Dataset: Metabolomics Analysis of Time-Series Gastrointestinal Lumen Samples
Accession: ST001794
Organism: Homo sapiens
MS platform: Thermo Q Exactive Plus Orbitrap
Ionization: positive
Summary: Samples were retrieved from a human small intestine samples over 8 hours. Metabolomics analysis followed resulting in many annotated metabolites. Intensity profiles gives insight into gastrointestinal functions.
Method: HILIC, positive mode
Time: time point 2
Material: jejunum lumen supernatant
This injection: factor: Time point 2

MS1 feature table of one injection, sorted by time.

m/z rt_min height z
60.0448 11.98 9.7e5 -
95.0494 11.98 7.8e5 -
78.0422 12.01 1.4e5 -
114.0917 12.03 5.4e5 -
102.1280 12.04 1.7e6 -
142.0041 12.04 2.0e5 -
60.0448 12.05 9.3e5 1
123.0807 12.07 1.5e5 -
214.1473 12.07 7.5e5 -
214.0297 12.07 5.3e5 -
214.1126 12.08 2.0e5 -
226.1810 12.09 1.4e5 -
111.0920 12.09 1.3e6 -
139.1233 12.09 1.0e6 -
60.0447 12.09 8.2e5 -
114.0917 12.11 5.9e5 -
118.0654 12.12 2.3e6 -
102.1280 12.13 1.7e6 -
115.1233 12.13 5.9e5 -
78.0422 12.13 1.6e5 -
384.4041 12.13 1.4e5 -
84.9599 12.14 7.7e5 -
213.2285 12.15 1.8e5 -
214.9574 12.15 1.7e5 -
383.4006 12.16 5.2e5 -
102.1280 12.16 1.7e6 -
139.1233 12.16 1.0e6 -
214.1502 12.17 6.0e5 -
338.3427 12.18 7.3e5 1
75.1000 12.19 1.0e6 -
122.0967 12.19 8.3e5 -
143.1547 12.19 2.4e5 -
91.0949 12.19 2.0e5 -
214.1156 12.19 1.5e5 -
95.0494 12.20 6.8e5 -
214.1092 12.20 3.0e5 -
79.0214 12.22 4.2e5 -
74.0998 12.22 1.5e5 -
111.0920 12.23 1.3e6 -
214.0711 12.23 3.1e5 -
198.1773 12.23 2.1e5 -
214.0328 12.24 7.6e5 -
78.0422 12.24 1.5e5 -
115.1233 12.25 5.3e5 -
95.0494 12.26 6.9e5 -
139.1234 12.26 1.1e6 -
214.1438 12.27 3.3e5 -
75.1001 12.28 9.2e5 -
125.9866 12.28 5.9e5 -
114.0917 12.28 5.2e5 -
95.0494 12.31 6.9e5 -
111.0920 12.31 1.3e6 -
75.1000 12.31 1.0e6 -
214.0303 12.31 5.5e5 -
118.0654 12.33 2.3e6 -
84.9599 12.35 5.4e5 -
214.0676 12.35 2.1e5 -
78.0422 12.36 1.5e5 -
75.0999 12.37 1.0e6 -
115.1233 12.37 5.6e5 1
198.1774 12.37 1.5e5 -
84.9599 12.38 6.4e5 -
214.1093 12.38 2.9e5 -
214.1503 12.39 5.3e5 -
118.0654 12.40 2.3e6 -
60.0447 12.40 1.1e6 -
118.0656 12.41 2.0e6 -
111.0920 12.41 1.5e6 -
139.1234 12.41 1.2e6 -
75.1000 12.42 1.1e6 -
122.0967 12.42 9.2e5 -
116.1073 12.42 7.2e5 -
214.1433 12.42 3.0e5 -
74.0848 12.42 1.9e5 -
98.0967 12.42 1.5e5 -
200.0744 12.42 1.8e5 -
80.0496 12.42 1.3e5 -
142.0042 12.44 2.2e5 -
116.1437 12.44 1.3e5 -
118.0654 12.46 2.1e6 -
114.0917 12.47 7.2e5 -
75.1002 12.47 1.1e6 -
90.9769 12.48 1.4e5 -
169.1705 12.50 1.9e5 -
118.0865 12.50 2.0e6 -
111.0920 12.50 1.4e6 -
77.0388 12.50 2.2e6 1
214.0358 12.50 5.0e5 -
142.0041 12.50 2.0e5 -
214.0300 12.51 5.4e5 -
214.0678 12.51 2.0e5 -
214.1160 12.51 1.8e5 -
102.1280 12.54 1.5e6 -
122.0967 12.54 1.0e6 -
111.0920 12.55 1.3e6 -
96.0810 12.55 2.6e5 -
214.0334 12.56 6.9e5 -
83.0606 12.56 4.3e5 -
142.0042 12.56 1.9e5 -
214.0634 12.56 1.5e5 -
60.0448 12.58 8.4e5 -
74.0941 12.58 1.8e5 -
74.0854 12.58 1.6e5 -
78.0422 12.58 1.5e5 -
118.0656 12.59 2.0e6 -
114.0917 12.60 6.1e5 1
102.1280 12.61 1.5e6 -
214.0298 12.61 5.0e5 -
210.1975 12.61 2.1e5 -
142.0041 12.63 1.7e5 -
214.1507 12.64 5.0e5 1
60.0447 12.64 7.7e5 -
135.1019 12.64 6.0e5 -
83.0606 12.64 3.9e5 -
198.1774 12.64 1.9e5 -
114.0917 12.66 6.2e5 -
115.1233 12.66 5.7e5 -
122.0968 12.67 9.9e5 -
83.0606 12.67 4.4e5 -
214.0677 12.68 2.0e5 -
77.0387 12.69 1.9e6 1
88.1123 12.69 6.3e5 1
102.1280 12.69 1.4e6 -
214.0300 12.69 5.4e5 -
214.1447 12.69 5.2e5 -
220.9350 12.69 1.3e5 -
90.0916 12.70 2.3e6 -
214.1127 12.70 2.1e5 -
80.0496 12.71 1.4e5 -
116.1073 12.72 6.3e5 -
60.0447 12.73 9.1e5 1
118.0654 12.74 2.3e6 -
198.1773 12.74 1.9e5 -
213.2284 12.74 1.5e5 -
111.0920 12.75 1.3e6 -
214.1485 12.75 6.8e5 -
142.0042 12.75 2.1e5 -
214.1426 12.76 2.8e5 -
60.0447 12.77 8.4e5 -
214.1462 12.80 6.7e5 -
185.1654 12.81 2.1e5 -
214.0372 12.81 2.1e5 -
111.0920 12.82 1.4e6 -
60.0448 12.82 8.8e5 1
83.0606 12.82 5.1e5 -
74.0995 12.82 1.5e5 -
102.1281 12.83 1.3e6 -
83.0606 12.83 4.8e5 -
115.1233 12.84 5.7e5 -
214.1517 12.84 2.5e5 -
116.1437 12.84 1.4e5 -
102.1280 12.85 1.4e6 -
214.0308 12.85 6.6e5 -
95.0494 12.85 5.9e5 -
116.1073 12.85 5.7e5 1
167.1547 12.85 5.3e5 -
114.0917 12.86 5.6e5 -
83.0606 12.87 5.3e5 -
60.0448 12.87 9.8e5 -
214.1478 12.89 6.5e5 -
74.1087 12.89 1.7e5 -
102.1280 12.89 1.4e6 -
139.1234 12.89 1.1e6 -
111.0920 12.90 1.3e6 -
134.1179 12.90 3.5e5 -
114.1110 12.90 1.8e5 -
142.0041 12.94 2.1e5 -
115.1233 12.95 5.4e5 -
139.1234 12.95 1.1e6 -
60.0448 12.95 8.6e5 -
214.1160 12.95 1.8e5 -
74.1081 12.95 1.8e5 -
122.0968 12.96 1.1e6 -
114.0917 12.96 5.6e5 -
61.0400 12.97 3.5e5 -
83.0606 12.97 5.3e5 -
114.0917 12.98 5.6e5 -
88.1123 12.99 5.5e5 1
447.3483 12.99 1.3e5 -
60.0448 12.99 8.1e5 -
78.0422 13.00 1.6e5 -
60.0448 13.01 8.4e5 -
214.1446 13.01 4.8e5 -
90.0917 13.01 1.2e6 -
111.0920 13.02 1.2e6 -
60.0447 13.03 9.3e5 -
141.1390 13.05 4.4e5 -
118.0865 13.06 1.6e6 -
83.0605 13.06 5.7e5 -
142.0041 13.06 1.9e5 -
77.0387 13.06 2.0e6 -
111.0919 13.06 1.2e6 -
214.1477 13.07 6.4e5 -
214.0808 13.08 1.3e6 -
115.1233 13.08 5.0e5 -
142.0041 13.08 1.9e5 -
114.1110 13.08 1.9e5 -
102.1280 13.09 1.2e6 -
88.1123 13.09 5.6e5 -
198.1773 13.09 2.2e5 -
117.1389 13.09 1.7e5 -
95.0494 13.09 5.5e5 -
60.0447 13.11 8.5e5 -
80.0496 13.11 1.5e5 -
111.0920 13.11 1.2e6 -
60.0448 13.12 6.8e5 -
118.0655 13.14 2.1e6 -
74.0849 13.14 1.6e5 -
214.0329 13.14 6.6e5 1
78.0421 13.14 1.4e5 -
61.0400 13.15 3.0e5 -
111.0920 13.16 1.2e6 -
139.1233 13.16 1.0e6 -
83.0605 13.16 5.7e5 -
60.0447 13.17 8.5e5 -
83.0605 13.17 5.6e5 -
79.0214 13.18 3.0e5 -
60.0447 13.18 7.9e5 -
102.1280 13.20 1.1e6 -
139.1233 13.20 1.1e6 -
114.0916 13.20 5.7e5 -
115.1233 13.20 4.5e5 -
198.1773 13.21 2.0e5 -
88.1123 13.21 5.7e5 -
116.1073 13.21 4.8e5 -
111.0920 13.22 1.3e6 -
83.0606 13.23 6.3e5 1
101.0793 13.24 5.2e5 -
78.0421 13.24 1.5e5 -
142.9484 13.25 1.8e5 -
95.0494 13.26 5.0e5 1
196.1805 13.26 1.3e5 -
111.0920 13.26 1.3e6 -
83.0606 13.26 6.5e5 -
114.0916 13.26 5.0e5 1
70.0653 13.26 1.7e5 -
139.1234 13.27 1.1e6 -
102.1280 13.27 1.0e6 -
214.1450 13.27 5.5e5 -
214.1127 13.27 1.4e5 -
241.2280 13.28 1.4e5 -
90.0916 13.29 8.7e5 -
78.0421 13.29 1.5e5 -
60.0447 13.30 9.4e5 -
90.9769 13.30 2.3e5 -
92.0371 13.30 1.7e5 -
139.1234 13.31 1.0e6 -
214.1507 13.31 4.6e5 -
214.1163 13.31 1.3e5 -
83.0605 13.32 5.9e5 -
80.9481 13.32 3.5e5 -
90.0916 13.33 6.8e5 -
102.1280 13.34 1.0e6 -
88.1123 13.34 5.4e5 -
117.1389 13.34 1.5e5 -
61.0400 13.34 3.4e5 -
139.1233 13.35 9.9e5 -
214.0322 13.35 6.2e5 -
214.1503 13.35 5.0e5 -
142.0041 13.35 1.9e5 -
114.0917 13.36 5.3e5 -
78.0421 13.36 1.4e5 -
72.0810 13.37 2.2e6 -
102.1280 13.37 9.8e5 -
111.0920 13.38 1.2e6 -
83.0605 13.38 6.2e5 -
213.2290 13.39 1.4e5 -
139.1233 13.41 9.4e5 -
122.0970 13.41 1.3e6 -
214.1471 13.41 6.2e5 -
88.1123 13.41 5.0e5 1
200.1926 13.41 1.4e5 -
214.0359 13.42 3.9e5 -
111.0920 13.43 1.1e6 -
114.0916 13.43 5.3e5 -
90.0916 13.43 5.7e5 -
80.9480 13.44 3.9e5 -
214.1436 13.44 3.0e5 -
182.1659 13.44 1.5e5 -
92.0371 13.45 1.6e5 -
88.1123 13.46 5.0e5 -
115.1233 13.46 3.9e5 1
111.0919 13.47 1.2e6 -
83.0605 13.47 6.5e5 -
198.1773 13.49 2.0e5 -
60.0447 13.50 9.8e5 -
118.0865 13.51 1.1e6 -
139.1233 13.51 8.5e5 -
60.0447 13.51 7.0e5 -
118.0867 13.52 9.0e5 -
139.1233 13.53 7.9e5 -
214.1126 13.53 1.3e5 -
115.1233 13.53 3.8e5 -
92.0371 13.53 2.2e5 -
80.9480 13.54 3.9e5 -
214.0356 13.54 4.4e5 1
214.1496 13.55 5.1e5 -
77.0386 13.56 1.9e6 -
83.0605 13.56 6.9e5 1
60.0447 13.57 8.4e5 -
111.0920 13.58 1.1e6 -
75.0999 13.58 5.5e5 -
72.0810 13.58 1.6e6 -
114.0916 13.59 4.8e5 1
80.9480 13.59 4.1e5 -
90.9769 13.60 2.0e5 -
135.1019 13.60 5.3e5 -
78.0420 13.60 1.6e5 -
72.0810 13.61 1.5e6 -
75.0999 13.61 6.4e5 -
60.0447 13.62 1.1e6 -
118.0865 13.62 9.3e5 -
84.0810 13.62 3.6e5 -
82.9451 13.63 2.0e5 -
78.0420 13.63 1.5e5 -
77.0387 13.63 1.8e6 1
214.0318 13.63 6.2e5 -
80.9480 13.64 4.3e5 -
83.0606 13.65 7.3e5 -
139.1233 13.66 7.3e5 -
214.1497 13.66 5.8e5 1
84.0810 13.66 3.6e5 -
80.9481 13.66 4.0e5 -
83.0606 13.67 6.8e5 -
214.0676 13.67 1.4e5 -
158.0304 13.67 1.3e5 -
95.0494 13.68 4.3e5 -
90.0916 13.68 2.7e5 -
118.0865 13.69 9.4e5 -
214.0356 13.69 4.1e5 -
115.1233 13.69 3.9e5 -
78.0421 13.69 1.5e5 -
83.0606 13.71 6.7e5 -
214.0297 13.71 4.4e5 -
80.9481 13.71 4.3e5 -
119.0688 13.71 3.0e5 -
77.0387 13.72 2.0e6 -
102.1280 13.72 7.6e5 -
61.0400 13.72 3.2e5 -
139.1234 13.72 6.8e5 -
83.0606 13.73 7.9e5 -
214.0330 13.73 6.4e5 -
60.0447 13.74 1.0e6 1
78.0421 13.75 1.7e5 -
139.1233 13.76 7.5e5 -
214.1469 13.77 7.1e5 1
101.0793 13.77 5.0e5 -
75.1000 13.77 4.7e5 -
95.0494 13.77 4.3e5 -
214.0676 13.77 1.5e5 -
80.9480 13.77 4.2e5 -
214.1127 13.77 2.1e5 -
60.0447 13.78 1.0e6 -
214.0349 13.78 5.9e5 -
95.0494 13.80 4.6e5 -
111.0919 13.80 1.0e6 -
102.1280 13.80 7.2e5 -
80.9480 13.80 5.2e5 -
75.0999 13.80 5.1e5 -
142.1594 13.80 2.0e5 -
118.0865 13.81 8.4e5 -
198.1773 13.81 1.9e5 -
83.0605 13.81 7.3e5 -
60.0447 13.82 9.6e5 -
84.0810 13.83 5.2e5 -
60.0447 13.83 1.0e6 -
118.0865 13.84 7.3e5 -
83.0605 13.84 7.0e5 -
80.9481 13.84 4.6e5 -
84.0810 13.85 4.8e5 -
118.0865 13.86 7.6e5 -
119.0688 13.86 2.7e5 -
75.1000 13.86 4.4e5 -
113.1076 13.87 1.1e6 -
111.0920 13.87 8.8e5 -
102.1280 13.87 6.5e5 -
214.0360 13.87 4.0e5 -
214.0284 13.90 1.6e5 -
88.1123 13.91 3.5e5 -
90.0915 13.91 1.6e5 -
80.9480 13.91 4.7e5 -
102.1280 13.91 6.5e5 -
198.1773 13.91 1.7e5 -
214.0677 13.92 2.0e5 -
78.0421 13.92 1.4e5 -
214.0319 13.93 6.3e5 1
111.0920 13.93 8.7e5 -
83.0606 13.93 8.1e5 -
144.9826 13.93 6.7e5 -
196.1784 13.93 1.4e5 -
80.9480 13.94 4.2e5 -
383.4005 13.95 2.3e5 1
84.0810 13.96 7.7e5 -
102.1280 13.96 6.3e5 -
114.0916 13.96 4.3e5 -
214.0351 13.96 5.7e5 -
101.0793 13.96 5.1e5 -
214.1496 13.96 4.9e5 -
196.1742 13.96 2.7e5 -
231.1220 13.96 1.8e5 -
